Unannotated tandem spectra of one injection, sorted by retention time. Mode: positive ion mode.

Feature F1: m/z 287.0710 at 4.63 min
mass=280.1518;height=11 mass=269.0916;height=12 mass=255.1788;height=12 mass=249.1443;height=10 mass=249.0491;height=46 mass=248.9675;height=9 mass=243.2095;height=17 mass=243.1516;height=9 mass=243.1102;height=7 mass=229.2564;height=7 mass=223.0983;height=8 mass=207.8995;height=7 mass=205.0524;height=31 mass=177.0573;height=10 mass=167.0421;height=16 mass=163.0405;height=9 mass=159.1206;height=14 mass=151.0739;height=7 mass=147.0449;height=10 mass=145.8676;height=8 mass=139.0399;height=100 mass=135.0798;height=9 mass=133.1007;height=14 mass=131.0945;height=9 mass=123.0447;height=59 mass=121.0682;height=7 mass=119.0898;height=11 mass=111.0050;height=8

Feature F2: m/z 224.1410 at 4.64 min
mass=166.0570;height=8 mass=165.0556;height=100 mass=121.0653;height=26 mass=101.9512;height=20 mass=97.9698;height=4 mass=93.0700;height=32 mass=79.0542;height=4

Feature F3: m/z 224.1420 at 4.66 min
mass=166.0588;height=6 mass=165.0552;height=100 mass=121.0646;height=29 mass=101.9509;height=25 mass=97.9689;height=8 mass=93.0703;height=29 mass=79.0553;height=10 mass=58.0651;height=4

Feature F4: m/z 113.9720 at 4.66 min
mass=106.9476;height=16 mass=95.0276;height=17 mass=93.9989;height=10 mass=91.0544;height=100 mass=90.0420;height=10 mass=77.0397;height=18 mass=74.9371;height=16 mass=70.0693;height=16 mass=65.0404;height=22 mass=58.0651;height=48

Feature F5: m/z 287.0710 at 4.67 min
mass=271.1709;height=10 mass=267.8114;height=11 mass=254.1881;height=12 mass=249.0530;height=26 mass=247.0307;height=20 mass=232.9693;height=30 mass=231.1366;height=17 mass=229.0526;height=11 mass=227.1448;height=10 mass=223.1461;height=12 mass=207.0634;height=11 mass=205.0486;height=10 mass=202.0634;height=11 mass=195.0694;height=12 mass=188.1127;height=9 mass=174.0766;height=10 mass=173.0919;height=13 mass=170.1049;height=27 mass=165.0576;height=18 mass=163.0734;height=13 mass=163.0385;height=14 mass=147.0776;height=13 mass=139.0374;height=100 mass=131.0888;height=11 mass=123.0412;height=10 mass=83.0870;height=11 mass=55.0292;height=11 mass=51.9415;height=12

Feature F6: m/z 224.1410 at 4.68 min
mass=208.1685;height=21 mass=198.1862;height=4 mass=182.9599;height=5 mass=180.1751;height=21 mass=166.0575;height=10 mass=165.0554;height=100 mass=163.1478;height=13 mass=163.0720;height=5 mass=142.9766;height=5 mass=141.9596;height=4 mass=121.0651;height=24 mass=101.9501;height=24 mass=97.9683;height=9 mass=93.0707;height=34 mass=81.0729;height=8 mass=79.0546;height=13 mass=69.0724;height=4 mass=60.0810;height=6

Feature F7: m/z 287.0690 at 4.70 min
mass=278.2550;height=13 mass=273.1921;height=16 mass=273.1127;height=15 mass=273.0732;height=27 mass=271.2371;height=12 mass=271.1646;height=17 mass=259.1397;height=12 mass=255.1177;height=15 mass=249.0466;height=42 mass=247.1043;height=14 mass=245.1232;height=20 mass=230.0527;height=23 mass=227.1385;height=15 mass=218.9382;height=16 mass=217.1954;height=23 mass=217.0378;height=12 mass=179.0694;height=14 mass=177.0809;height=29 mass=163.0749;height=87 mass=147.1154;height=32 mass=144.9570;height=15 mass=139.0399;height=100 mass=133.1009;height=12 mass=123.0420;height=18 mass=109.0798;height=12 mass=106.0231;height=19 mass=68.9471;height=14 mass=62.0829;height=15

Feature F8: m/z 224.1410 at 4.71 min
mass=166.0584;height=9 mass=165.0549;height=100 mass=163.0762;height=11 mass=121.0653;height=27 mass=119.0505;height=7 mass=101.9507;height=19 mass=94.0737;height=5 mass=93.0704;height=30 mass=79.0533;height=6

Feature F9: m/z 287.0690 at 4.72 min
mass=271.1669;height=6 mass=257.1340;height=5 mass=249.1986;height=5 mass=249.0276;height=7 mass=225.1140;height=10 mass=212.1113;height=5 mass=210.0922;height=37 mass=190.0524;height=6 mass=179.0811;height=6 mass=177.0949;height=15 mass=177.0818;height=16 mass=173.0773;height=7 mass=170.8904;height=7 mass=164.0805;height=17 mass=164.0672;height=5 mass=163.0730;height=100 mass=162.0547;height=15 mass=159.0653;height=8 mass=147.1151;height=7 mass=139.0404;height=29 mass=139.0259;height=6 mass=134.0575;height=5 mass=126.1504;height=9 mass=107.0878;height=7 mass=104.9636;height=9 mass=95.9193;height=8 mass=95.0873;height=7 mass=81.0705;height=5

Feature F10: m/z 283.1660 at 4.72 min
mass=207.0997;height=25 mass=178.0912;height=13 mass=177.0890;height=100

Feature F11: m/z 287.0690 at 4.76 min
mass=273.1673;height=20 mass=269.2206;height=14 mass=267.0543;height=14 mass=249.0510;height=50 mass=247.1898;height=16 mass=227.0627;height=14 mass=224.9658;height=13 mass=222.0785;height=12 mass=207.0977;height=12 mass=207.0197;height=18 mass=207.0051;height=14 mass=205.1246;height=13 mass=205.0494;height=13 mass=200.1148;height=14 mass=195.1039;height=26 mass=184.1308;height=17 mass=174.1375;height=13 mass=168.0417;height=13 mass=167.0400;height=33 mass=164.0775;height=12 mass=147.0429;height=21 mass=145.0974;height=15 mass=139.0399;height=100 mass=131.0856;height=22 mass=125.0024;height=13 mass=123.0454;height=12 mass=93.0349;height=37 mass=86.0586;height=11

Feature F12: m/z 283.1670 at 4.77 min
mass=269.0456;height=6 mass=267.1402;height=4 mass=261.1445;height=7 mass=253.1435;height=7 mass=243.1008;height=6 mass=231.0154;height=13 mass=224.0586;height=6 mass=210.1181;height=7 mass=209.0993;height=5 mass=207.0979;height=20 mass=178.0915;height=9 mass=177.0905;height=100 mass=173.1303;height=6 mass=173.0186;height=6 mass=171.9882;height=5 mass=171.0005;height=5 mass=165.9863;height=4 mass=165.1541;height=6 mass=160.9827;height=4 mass=160.9741;height=13 mass=160.0832;height=6 mass=159.0016;height=5 mass=151.0115;height=7 mass=144.0393;height=5 mass=125.0981;height=6 mass=117.0671;height=15 mass=111.0814;height=6 mass=109.1013;height=7

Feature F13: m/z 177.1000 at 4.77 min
mass=163.1075;height=11 mass=161.1375;height=6 mass=159.1175;height=13 mass=159.0849;height=5 mass=150.0263;height=9 mass=149.0709;height=6 mass=149.0205;height=9 mass=139.9875;height=15 mass=137.9639;height=12 mass=134.0966;height=9 mass=131.0894;height=15 mass=123.0823;height=6 mass=121.1071;height=5 mass=118.0873;height=12 mass=117.9376;height=5 mass=116.9729;height=7 mass=114.9959;height=6 mass=114.0292;height=5 mass=109.9755;height=11 mass=98.9854;height=8 mass=98.9617;height=100 mass=97.9921;height=22 mass=97.9691;height=7 mass=97.0559;height=6 mass=96.0570;height=5 mass=95.0905;height=7 mass=93.9771;height=8 mass=93.0680;height=15

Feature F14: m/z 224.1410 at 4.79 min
mass=166.0594;height=11 mass=165.0554;height=100 mass=141.9592;height=6 mass=121.0651;height=36 mass=119.0509;height=4 mass=101.9509;height=22 mass=97.9678;height=6 mass=93.0704;height=36 mass=79.0547;height=8

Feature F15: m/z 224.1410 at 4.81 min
mass=166.0626;height=6 mass=165.0552;height=100 mass=141.9577;height=4 mass=121.0649;height=26 mass=119.0482;height=5 mass=101.9501;height=18 mass=97.9704;height=5 mass=93.0701;height=40 mass=79.0554;height=12 mass=58.0663;height=5

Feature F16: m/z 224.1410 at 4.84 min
mass=182.9630;height=6 mass=166.0579;height=11 mass=165.0551;height=100 mass=122.0714;height=6 mass=121.0654;height=24 mass=119.0487;height=7 mass=101.9510;height=22 mass=97.9689;height=6 mass=93.0704;height=35 mass=79.0540;height=8 mass=60.0802;height=5

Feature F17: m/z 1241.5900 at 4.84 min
mass=1230.2211;height=25 mass=1186.6505;height=39 mass=1162.5039;height=26 mass=1132.4249;height=23 mass=1078.1008;height=25 mass=1071.4630;height=26 mass=1061.1821;height=26 mass=1056.5643;height=56 mass=1033.3885;height=26 mass=1016.8085;height=33 mass=984.1592;height=33 mass=910.3617;height=47 mass=892.0725;height=24 mass=795.2747;height=23 mass=711.6483;height=30 mass=640.4019;height=48 mass=639.4158;height=67 mass=639.3815;height=42 mass=625.1493;height=100 mass=605.0924;height=24 mass=533.1718;height=31 mass=529.3713;height=42 mass=399.2170;height=24 mass=369.0836;height=38 mass=359.2401;height=29 mass=295.1062;height=34 mass=181.1236;height=25 mass=139.0410;height=36

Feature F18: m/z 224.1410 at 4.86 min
mass=166.0593;height=15 mass=165.0549;height=100 mass=142.9779;height=5 mass=121.0647;height=31 mass=101.9495;height=20 mass=97.9700;height=11 mass=93.0703;height=32 mass=79.0559;height=7

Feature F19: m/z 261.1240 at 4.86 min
mass=254.1165;height=7 mass=223.9767;height=16 mass=221.1656;height=6 mass=219.1736;height=65 mass=186.1501;height=7 mass=185.1401;height=7 mass=183.0081;height=9 mass=182.9021;height=9 mass=181.0582;height=18 mass=179.9633;height=17 mass=178.9397;height=8 mass=166.0117;height=8 mass=163.0464;height=6 mass=161.0926;height=9 mass=158.9973;height=12 mass=141.0470;height=6 mass=140.9226;height=7 mass=139.0090;height=7 mass=138.9155;height=9 mass=138.0406;height=7 mass=137.9733;height=9 mass=137.0944;height=8 mass=136.9310;height=100 mass=131.0788;height=7 mass=121.0942;height=8 mass=118.9202;height=7 mass=109.0634;height=8 mass=93.0677;height=13

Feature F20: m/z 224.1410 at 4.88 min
mass=166.0569;height=9 mass=165.0551;height=100 mass=141.9586;height=5 mass=121.0657;height=30 mass=101.9498;height=24 mass=93.0705;height=40 mass=79.0533;height=9 mass=58.0650;height=5

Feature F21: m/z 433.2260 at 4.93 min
mass=390.1924;height=4 mass=389.1805;height=38 mass=345.1563;height=6 mass=261.1369;height=9 mass=217.1078;height=28 mass=173.0817;height=28 mass=156.0742;height=13 mass=155.0717;height=100 mass=111.0430;height=4

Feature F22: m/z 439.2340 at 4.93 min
mass=424.3687;height=63 mass=423.3599;height=100 mass=413.2085;height=29 mass=405.3423;height=30 mass=399.0906;height=28 mass=398.2939;height=31 mass=397.3008;height=30 mass=383.2026;height=29 mass=381.1895;height=43 mass=379.2010;height=43 mass=355.1621;height=38 mass=331.6615;height=36 mass=284.0954;height=67 mass=273.2193;height=34 mass=233.1865;height=97 mass=215.1796;height=39 mass=205.1947;height=73 mass=203.1821;height=37 mass=201.1689;height=46 mass=191.1799;height=53 mass=190.1727;height=38 mass=189.1598;height=29 mass=178.1242;height=32 mass=147.1154;height=27 mass=139.0389;height=84 mass=119.0864;height=44 mass=107.0890;height=73 mass=95.0849;height=30

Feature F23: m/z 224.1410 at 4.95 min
mass=166.0566;height=8 mass=165.0553;height=100 mass=121.0647;height=33 mass=101.9511;height=23 mass=93.0708;height=35 mass=79.0549;height=5 mass=60.0817;height=5 mass=58.0639;height=5

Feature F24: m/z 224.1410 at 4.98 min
mass=166.0582;height=12 mass=165.0552;height=100 mass=121.0656;height=26 mass=119.0506;height=5 mass=101.9511;height=21 mass=93.0696;height=28 mass=79.0544;height=9

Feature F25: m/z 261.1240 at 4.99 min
mass=241.1179;height=7 mass=237.1550;height=8 mass=235.1452;height=6 mass=223.9932;height=8 mass=223.1114;height=6 mass=219.1918;height=10 mass=219.1624;height=8 mass=216.0440;height=6 mass=214.0981;height=9 mass=196.0748;height=7 mass=189.0858;height=6 mass=185.1284;height=8 mass=181.0508;height=7 mass=179.9576;height=6 mass=177.9727;height=6 mass=177.9549;height=6 mass=175.1193;height=7 mass=165.0269;height=6 mass=164.0488;height=6 mass=153.0583;height=6 mass=147.0796;height=8 mass=140.9211;height=13 mass=140.0462;height=8 mass=138.0621;height=6 mass=136.9319;height=100 mass=118.9173;height=9 mass=109.1065;height=8 mass=107.0492;height=7

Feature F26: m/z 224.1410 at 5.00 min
mass=166.0597;height=11 mass=165.0557;height=100 mass=142.9775;height=4 mass=121.0655;height=39 mass=101.9598;height=5 mass=101.9508;height=19 mass=93.0708;height=33 mass=79.0538;height=5 mass=60.0800;height=4

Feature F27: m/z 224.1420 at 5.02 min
mass=166.0565;height=8 mass=165.0551;height=100 mass=121.0658;height=35 mass=119.0483;height=7 mass=101.9496;height=18 mass=93.0702;height=30 mass=79.0552;height=7

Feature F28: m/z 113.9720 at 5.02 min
mass=97.0447;height=7 mass=95.9172;height=14 mass=91.0804;height=8 mass=91.0524;height=100 mass=82.9300;height=18 mass=81.9967;height=11 mass=77.0396;height=35 mass=75.0160;height=9 mass=75.0092;height=15 mass=74.9369;height=8 mass=72.9344;height=35 mass=71.9419;height=33 mass=59.0710;height=26 mass=58.0658;height=23

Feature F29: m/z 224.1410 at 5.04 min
mass=166.0590;height=9 mass=165.0550;height=100 mass=137.9649;height=5 mass=121.0656;height=39 mass=101.9492;height=25 mass=97.9681;height=5 mass=94.0732;height=6 mass=93.0706;height=38 mass=79.0550;height=6 mass=60.0822;height=4

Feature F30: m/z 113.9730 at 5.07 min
mass=100.0017;height=100 mass=96.0826;height=39 mass=91.9275;height=28 mass=87.0237;height=66 mass=77.0435;height=74 mass=77.0338;height=47 mass=75.0334;height=34 mass=74.0947;height=72 mass=72.9398;height=40 mass=70.0287;height=91 mass=67.0537;height=55 mass=59.0748;height=58 mass=59.0671;height=62 mass=58.0693;height=47 mass=53.9568;height=56

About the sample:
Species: Camellia sinensis
Material: green tea
Study: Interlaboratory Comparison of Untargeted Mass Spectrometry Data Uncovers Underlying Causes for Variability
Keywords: natural products, green tea, comparison
MassIVE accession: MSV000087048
